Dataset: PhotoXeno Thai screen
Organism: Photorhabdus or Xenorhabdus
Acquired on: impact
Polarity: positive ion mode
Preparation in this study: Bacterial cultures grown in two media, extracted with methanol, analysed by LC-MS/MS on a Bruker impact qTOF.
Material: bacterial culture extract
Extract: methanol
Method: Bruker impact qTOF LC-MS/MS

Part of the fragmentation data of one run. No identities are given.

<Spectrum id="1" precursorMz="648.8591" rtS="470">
<MZ>102.067 124.080 133.085 146.093 155.098 168.107 177.112 300.191 328.187 459.227</MZ>
<RelativeIntensity>50 62 100 42 22 22 53 31 68 23</RelativeIntensity>
</Spectrum>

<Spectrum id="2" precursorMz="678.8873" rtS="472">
<MZ>124.080 133.085 187.108 253.155 271.165 329.182 342.238 370.233 428.250 501.274</MZ>
<RelativeIntensity>23 39 39 63 41 74 30 100 25 42</RelativeIntensity>
</Spectrum>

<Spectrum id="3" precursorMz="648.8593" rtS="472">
<MZ>102.067 124.080 133.085 146.093 155.099 166.090 177.112 300.192 328.187 459.226</MZ>
<RelativeIntensity>54 56 100 43 26 24 55 26 57 23</RelativeIntensity>
</Spectrum>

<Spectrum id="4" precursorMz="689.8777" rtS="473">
<MZ>102.067 124.080 133.085 146.093 168.107 177.112 187.108 253.154 370.233 689.882</MZ>
<RelativeIntensity>51 58 100 33 22 52 20 23 29 33</RelativeIntensity>
</Spectrum>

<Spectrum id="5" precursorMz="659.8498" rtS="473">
<MZ>102.066 117.090 124.080 133.085 144.076 146.093 155.099 168.107 177.112 221.139</MZ>
<RelativeIntensity>56 22 57 100 19 39 26 21 59 24</RelativeIntensity>
</Spectrum>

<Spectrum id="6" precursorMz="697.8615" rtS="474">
<MZ>102.066 117.090 124.080 133.085 144.076 146.093 155.099 166.090 177.112 697.867</MZ>
<RelativeIntensity>47 24 49 100 29 44 24 23 60 72</RelativeIntensity>
</Spectrum>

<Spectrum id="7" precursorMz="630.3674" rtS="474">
<MZ>102.066 117.091 124.080 133.086 144.076 146.093 155.099 166.090 168.107 177.112</MZ>
<RelativeIntensity>94 13 79 100 22 38 20 15 16 40</RelativeIntensity>
</Spectrum>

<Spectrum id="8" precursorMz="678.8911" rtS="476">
<MZ>102.067 117.090 124.080 133.085 146.093 155.098 166.089 177.112 221.138 370.233</MZ>
<RelativeIntensity>50 22 56 100 41 28 22 56 22 24</RelativeIntensity>
</Spectrum>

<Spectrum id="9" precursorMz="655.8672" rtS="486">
<MZ>102.066 124.080 133.085 146.093 177.113 225.124 243.134 314.207 342.202 473.243</MZ>
<RelativeIntensity>36 41 65 26 38 76 48 34 100 23</RelativeIntensity>
</Spectrum>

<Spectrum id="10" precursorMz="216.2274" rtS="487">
<MZ>103.020 105.070 115.054 140.140 142.040 190.078 191.086 192.094 198.222 199.072</MZ>
<RelativeIntensity>25 33 21 25 22 21 100 63 86 23</RelativeIntensity>
</Spectrum>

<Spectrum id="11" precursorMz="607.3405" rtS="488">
<MZ>102.066 117.090 124.080 133.085 144.077 146.093 155.099 166.090 168.107 177.112</MZ>
<RelativeIntensity>77 17 60 100 22 30 16 14 10 38</RelativeIntensity>
</Spectrum>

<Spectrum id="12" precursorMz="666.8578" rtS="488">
<MZ>102.066 124.080 133.085 146.093 177.113 225.124 329.182 342.203 356.217 666.861</MZ>
<RelativeIntensity>53 62 100 42 59 38 31 40 31 50</RelativeIntensity>
</Spectrum>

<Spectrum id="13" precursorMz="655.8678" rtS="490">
<MZ>102.067 124.080 133.085 144.077 146.093 177.112 225.123 243.134 314.207 342.202</MZ>
<RelativeIntensity>50 54 100 25 42 56 55 42 31 96</RelativeIntensity>
</Spectrum>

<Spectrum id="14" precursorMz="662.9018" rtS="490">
<MZ>102.066 124.080 133.085 144.076 146.093 155.098 177.112 329.182 356.217 469.302</MZ>
<RelativeIntensity>55 51 100 22 33 22 56 44 47 40</RelativeIntensity>
</Spectrum>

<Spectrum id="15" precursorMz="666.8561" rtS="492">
<MZ>102.066 124.080 133.085 146.093 155.098 168.107 177.112 329.181 356.218 469.302</MZ>
<RelativeIntensity>52 55 100 37 27 21 54 23 32 23</RelativeIntensity>
</Spectrum>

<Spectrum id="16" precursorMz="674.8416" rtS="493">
<MZ>102.066 117.090 124.080 133.085 144.076 146.093 155.099 166.090 177.112 221.138</MZ>
<RelativeIntensity>75 14 61 100 26 40 15 15 43 13</RelativeIntensity>
</Spectrum>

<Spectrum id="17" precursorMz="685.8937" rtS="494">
<MZ>102.066 117.090 124.080 133.085 144.076 146.093 155.098 166.090 168.107 177.112</MZ>
<RelativeIntensity>65 15 55 100 20 27 15 21 14 39</RelativeIntensity>
</Spectrum>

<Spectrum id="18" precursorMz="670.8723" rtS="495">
<MZ>102.067 124.080 133.085 146.093 166.090 177.113 187.108 253.155 329.182 370.234</MZ>
<RelativeIntensity>60 65 100 29 31 45 29 30 34 25</RelativeIntensity>
</Spectrum>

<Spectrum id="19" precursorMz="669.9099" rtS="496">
<MZ>102.066 124.080 133.086 144.077 146.093 177.112 253.155 329.182 370.233 483.318</MZ>
<RelativeIntensity>48 50 100 22 36 57 22 29 39 20</RelativeIntensity>
</Spectrum>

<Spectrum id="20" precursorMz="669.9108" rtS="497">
<MZ>102.066 124.080 133.085 146.093 155.099 177.112 221.138 329.182 370.234 483.318</MZ>
<RelativeIntensity>44 42 100 37 21 50 21 28 32 22</RelativeIntensity>
</Spectrum>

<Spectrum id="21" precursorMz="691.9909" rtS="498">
<MZ>102.067 117.090 124.080 133.085 144.076 146.093 166.090 177.112 188.102 688.890</MZ>
<RelativeIntensity>55 14 47 100 23 30 17 42 13 14</RelativeIntensity>
</Spectrum>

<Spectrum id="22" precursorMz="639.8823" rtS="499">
<MZ>102.066 124.080 133.085 144.076 146.093 155.098 166.090 177.112 221.139 328.187</MZ>
<RelativeIntensity>45 55 100 21 29 23 22 46 19 24</RelativeIntensity>
</Spectrum>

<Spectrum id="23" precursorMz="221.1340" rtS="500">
<MZ>117.056 119.931 131.072 134.955 149.023 178.074 190.075 191.086 192.092 193.095</MZ>
<RelativeIntensity>11 10 9 15 15 8 14 100 43 8</RelativeIntensity>
</Spectrum>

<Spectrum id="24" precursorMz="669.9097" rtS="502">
<MZ>102.066 117.090 124.080 133.085 144.076 146.093 166.090 168.107 177.112 188.103</MZ>
<RelativeIntensity>66 17 57 100 27 34 17 14 43 15</RelativeIntensity>
</Spectrum>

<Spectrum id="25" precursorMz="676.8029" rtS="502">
<MZ>102.067 117.090 124.080 133.085 144.076 146.093 155.099 166.090 168.106 177.112</MZ>
<RelativeIntensity>70 19 51 100 27 28 21 22 15 39</RelativeIntensity>
</Spectrum>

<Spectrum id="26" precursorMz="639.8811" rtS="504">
<MZ>102.066 124.080 133.085 146.094 155.098 166.090 168.107 177.112 221.138 328.187</MZ>
<RelativeIntensity>58 60 100 32 22 16 19 53 22 22</RelativeIntensity>
</Spectrum>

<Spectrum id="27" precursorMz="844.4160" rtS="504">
<MZ>102.067 124.080 130.065 133.085 159.092 177.111 213.123 214.126 217.132 302.150</MZ>
<RelativeIntensity>9 9 16 21 7 12 100 12 7 11</RelativeIntensity>
</Spectrum>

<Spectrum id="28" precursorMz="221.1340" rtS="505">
<MZ>115.054 117.069 134.956 143.072 144.080 145.083 155.058 190.078 191.086 192.091</MZ>
<RelativeIntensity>19 24 9 13 100 13 9 12 45 17</RelativeIntensity>
</Spectrum>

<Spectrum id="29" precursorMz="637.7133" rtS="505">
<MZ>102.067 124.080 129.101 133.085 146.093 177.112 211.108 300.191 328.188 329.185</MZ>
<RelativeIntensity>73 64 60 100 34 37 52 50 81 32</RelativeIntensity>
</Spectrum>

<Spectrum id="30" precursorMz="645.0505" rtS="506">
<MZ>102.067 117.090 124.080 133.085 144.077 146.093 155.098 166.090 168.107 177.112</MZ>
<RelativeIntensity>77 16 67 100 23 30 19 17 12 42</RelativeIntensity>
</Spectrum>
